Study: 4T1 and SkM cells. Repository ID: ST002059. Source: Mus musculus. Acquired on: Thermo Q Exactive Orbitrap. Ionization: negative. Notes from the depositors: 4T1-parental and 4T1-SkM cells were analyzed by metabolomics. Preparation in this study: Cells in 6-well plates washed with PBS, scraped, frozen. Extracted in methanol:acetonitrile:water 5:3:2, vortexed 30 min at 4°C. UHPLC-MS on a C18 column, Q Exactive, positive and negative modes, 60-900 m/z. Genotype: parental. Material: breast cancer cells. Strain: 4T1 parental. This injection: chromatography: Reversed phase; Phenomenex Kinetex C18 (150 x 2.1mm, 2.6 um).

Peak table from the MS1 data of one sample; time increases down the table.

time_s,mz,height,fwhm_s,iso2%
184,134.035,2.8e4,2,-
184,159.067,2.7e4,4,-
184,65.013,2.2e4,2,-
184,170.046,2.1e4,2,-
184,110.035,1.9e4,6,-
184,136.050,1.9e4,8,-
184,107.024,1.9e4,3,-
184,89.013,1.9e4,3,-
184,163.062,1.9e4,8,-
184,95.024,1.9e4,5,-
184,156.031,1.8e4,3,-
184,143.035,1.8e4,2,-
184,82.028,1.7e4,5,-
184,102.008,1.5e4,6,-
184,66.008,1.5e4,3,-
184,132.019,1.4e4,2,-
184,184.062,1.4e4,6,-
184,158.046,1.4e4,8,-
184,65.997,1.4e4,3,-
184,148.051,1.4e4,8,-
184,103.016,1.3e4,4,-
184,97.039,1.3e4,4,-
184,69.008,1.3e4,7,-
184,149.046,1.3e4,3,-
184,82.040,1.3e4,4,-
184,161.046,1.3e4,2,-
184,124.014,1.3e4,2,-
184,68.013,1.2e4,8,-
184,182.046,1.2e4,3,-
184,94.003,1.1e4,4,-
184,105.044,1.0e4,6,-
184,145.014,1.0e4,5,-
184,369.258,1.0e4,44,-
184,135.030,1.0e4,6,-
184,173.046,9.3e3,3,-
184,146.046,9.3e3,2,-
184,97.003,9.3e3,2,-
184,119.024,8.6e3,3,-
184,130.027,8.6e3,5,-
184,119.035,8.2e3,4,-
184,80.024,8.1e3,9,-
184,174.041,8.0e3,3,-
184,197.057,7.8e3,3,-
184,188.057,7.8e3,2,-
184,79.029,7.6e3,9,-
184,96.055,7.4e3,12,-
184,142.040,6.7e3,9,-
184,109.003,6.1e3,4,-
184,178.061,5.9e3,10,-
184,150.030,5.9e3,11,-
184,144.043,5.7e3,3,-
184,171.030,4.9e3,4,-
184,165.040,4.4e3,7,-
184,187.062,4.4e3,13,-
184,160.051,4.1e3,5,-
184,187.073,3.5e3,14,-
184,84.008,3.3e3,9,-
184,179.056,3.2e3,6,-
184,115.014,3.0e3,4,-
184,535.350,2.9e3,10,-
185,126.904,6.2e4,25,-
185,120.055,4.7e4,4,-
185,121.051,3.8e4,6,-
185,885.551,3.7e4,12,-
185,124.050,2.9e4,6,-
185,147.067,2.8e4,5,-
185,144.056,1.3e4,6,-
185,99.924,1.3e4,13,-
185,200.093,6.6e3,4,-
185,165.077,6.2e3,18,-
185,590.339,4.4e3,22,-
185,266.151,4.2e3,5,-
185,169.958,4.1e3,37,-
185,513.359,3.7e3,7,-
185,162.019,3.7e3,15,-
185,157.991,3.6e3,13,-
185,212.005,3.3e3,29,-
185,110.991,3.1e3,5,-
185,248.582,1.3e4,3,-
186,887.556,4.8e3,16,-
186,221.081,4.1e3,10,-
186,100.003,3.7e3,7,-
186,570.331,3.6e3,23,-
186,299.044,3.5e3,3,-
186,702.542,3.5e3,11,-
186,156.066,2.7e3,6,-
187,403.307,7.9e4,2,-
187,393.278,7.5e4,2,32
187,389.519,2.6e3,5,-
188,337.236,4.4e3,3,-
188,571.326,3.8e3,20,-
188,136.941,2.4e3,8,-
188,200.002,2.4e3,5,-
188,449.311,2.1e3,4,-
188,599.544,2.5e4,3,-
188,99.924,1.3e4,6,-
188,459.327,1.2e4,3,-
188,315.254,4.9e3,2,-
188,551.362,2.8e3,8,-
189,147.030,2.8e4,5,-
